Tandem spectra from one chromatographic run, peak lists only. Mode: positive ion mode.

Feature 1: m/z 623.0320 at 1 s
125.965 <4>
269.923 <4>
289.930 <6>
290.914 <5>
291.927 <4>
329.947 <4>
331.944 <12>
333.939 <4>
351.951 <8>
353.945 <4>
373.956 <4>
393.963 <22>
395.958 <5>
413.970 <14>
415.966 <13>
455.982 <17>
457.979 <6>
475.989 <21>
477.985 <35>
540.004 <90>
541.005 <10>
558.014 <32>
623.031 <100>

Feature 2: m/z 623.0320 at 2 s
289.930 <6>
290.916 <4>
331.944 <12>
333.940 <4>
351.951 <8>
352.937 <4>
353.945 <4>
393.963 <22>
395.958 <4>
413.970 <12>
415.967 <12>
455.982 <17>
457.979 <6>
475.989 <19>
477.986 <35>
540.004 <92>
541.006 <9>
558.015 <28>
623.032 <100>

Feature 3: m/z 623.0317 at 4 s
269.923 <4>
287.935 <4>
289.931 <7>
290.915 <4>
291.927 <5>
331.943 <11>
333.940 <4>
351.951 <8>
353.946 <4>
373.957 <4>
393.963 <22>
413.970 <14>
415.966 <12>
455.983 <18>
457.978 <5>
475.990 <20>
477.985 <35>
540.004 <89>
541.007 <9>
558.015 <31>
623.032 <100>

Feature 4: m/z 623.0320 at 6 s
125.966 <4>
269.923 <4>
287.935 <4>
289.930 <7>
290.915 <4>
291.927 <4>
311.938 <4>
329.947 <4>
331.944 <11>
333.940 <4>
351.951 <8>
353.946 <5>
373.955 <4>
393.963 <23>
395.960 <4>
413.970 <14>
415.967 <14>
455.983 <19>
457.979 <6>
475.990 <22>
477.985 <36>
478.986 <4>
540.004 <91>
541.006 <11>
558.015 <32>
623.032 <100>

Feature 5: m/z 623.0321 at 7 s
269.923 <4>
287.934 <4>
289.931 <6>
329.949 <4>
331.943 <11>
351.951 <8>
353.947 <4>
373.955 <4>
393.963 <20>
413.970 <13>
415.966 <13>
455.982 <19>
457.978 <6>
475.989 <19>
477.985 <33>
478.984 <4>
540.003 <90>
541.006 <9>
558.014 <31>
623.031 <100>

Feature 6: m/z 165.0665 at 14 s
82.009 <3>
94.008 <2>
94.032 <5>
96.027 <5>
103.998 <4>
106.012 <3>
107.020 <4>
108.014 <12>
109.021 <2>
121.025 <8>
123.039 <24>
133.012 <18>
148.039 <64>
149.059 <13>
150.041 <67>
165.066 <100>

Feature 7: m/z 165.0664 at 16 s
79.021 <4>
84.928 <12>
94.010 <8>
94.036 <4>
103.027 <6>
108.014 <17>
119.009 <4>
121.025 <12>
123.039 <32>
124.058 <5>
133.013 <33>
148.039 <62>
149.040 <5>
150.041 <88>
151.043 <7>
165.067 <100>

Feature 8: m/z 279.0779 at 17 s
65.004 <2>
92.019 <26>
93.025 <3>
95.030 <6>
107.032 <3>
108.016 <60>
109.019 <4>
110.032 <3>
122.045 <8>
123.052 <4>
124.061 <100>
125.045 <3>
125.063 <6>
155.989 <44>
156.991 <3>
162.069 <4>
186.013 <28>
187.015 <2>
204.025 <52>
205.028 <4>
213.096 <20>
279.077 <13>

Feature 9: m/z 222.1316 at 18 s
81.040 <5>
91.023 <12>
93.041 <7>
94.035 <6>
97.036 <4>
105.041 <29>
106.045 <10>
108.049 <4>
115.025 <7>
117.042 <6>
118.043 <9>
119.047 <7>
121.041 <14>
122.037 <4>
129.042 <5>
131.047 <4>
133.039 <4>
134.070 <10>
144.057 <22>
145.045 <5>
145.060 <7>
146.040 <5>
147.043 <27>
162.069 <100>
163.070 <8>

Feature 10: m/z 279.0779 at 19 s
65.004 <3>
92.019 <28>
93.025 <3>
95.030 <5>
107.032 <3>
108.016 <64>
109.020 <3>
110.032 <4>
122.045 <10>
123.051 <3>
124.061 <100>
125.045 <3>
125.063 <5>
155.989 <39>
156.992 <2>
186.013 <23>
204.025 <47>
205.029 <3>
213.096 <17>
214.099 <2>
279.078 <9>

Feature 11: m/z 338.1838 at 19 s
81.038 <5>
95.020 <5>
101.031 <4>
105.041 <20>
107.021 <4>
109.037 <6>
113.035 <4>
121.075 <6>
123.017 <10>
123.053 <8>
133.073 <4>
139.050 <5>
143.059 <6>
145.040 <5>
147.058 <4>
153.070 <4>
153.107 <5>
161.109 <4>
179.084 <5>
193.059 <6>
211.060 <4>
236.111 <6>
237.093 <4>
249.128 <13>
250.091 <30>
252.106 <100>
253.110 <16>
256.251 <12>
257.250 <6>
279.105 <6>
279.142 <7>
281.159 <4>
282.135 <9>
308.136 <5>
336.168 <16>
338.184 <53>

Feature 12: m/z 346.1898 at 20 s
79.021 <3>
81.037 <3>
93.040 <3>
95.055 <4>
99.015 <6>
105.042 <19>
107.021 <5>
107.056 <5>
111.016 <3>
117.042 <5>
121.041 <3>
121.074 <4>
123.020 <3>
123.056 <6>
131.064 <3>
134.070 <5>
145.038 <3>
147.059 <4>
151.051 <4>
161.073 <5>
166.013 <6>
169.084 <4>
171.060 <3>
173.076 <3>
177.065 <4>
179.087 <3>
188.095 <3>
195.061 <4>
248.149 <3>
260.111 <100>
261.115 <8>
262.118 <5>
264.106 <4>
291.103 <4>
344.215 <10>
346.188 <38>

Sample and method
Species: Moorena bouillonii
MS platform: impact HD
Study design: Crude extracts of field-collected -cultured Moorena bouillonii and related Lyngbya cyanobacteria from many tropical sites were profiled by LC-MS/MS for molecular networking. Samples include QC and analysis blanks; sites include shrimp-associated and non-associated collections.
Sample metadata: setting: Guam; latitude and longitude as deposited: 13.44 N, 144.64 E; extract: dichloromethane-methanol (2:1); material: cyanobacterial biomass; shrimp association: nonshrimp
Title: Moorena bouillonii extracts
MassIVE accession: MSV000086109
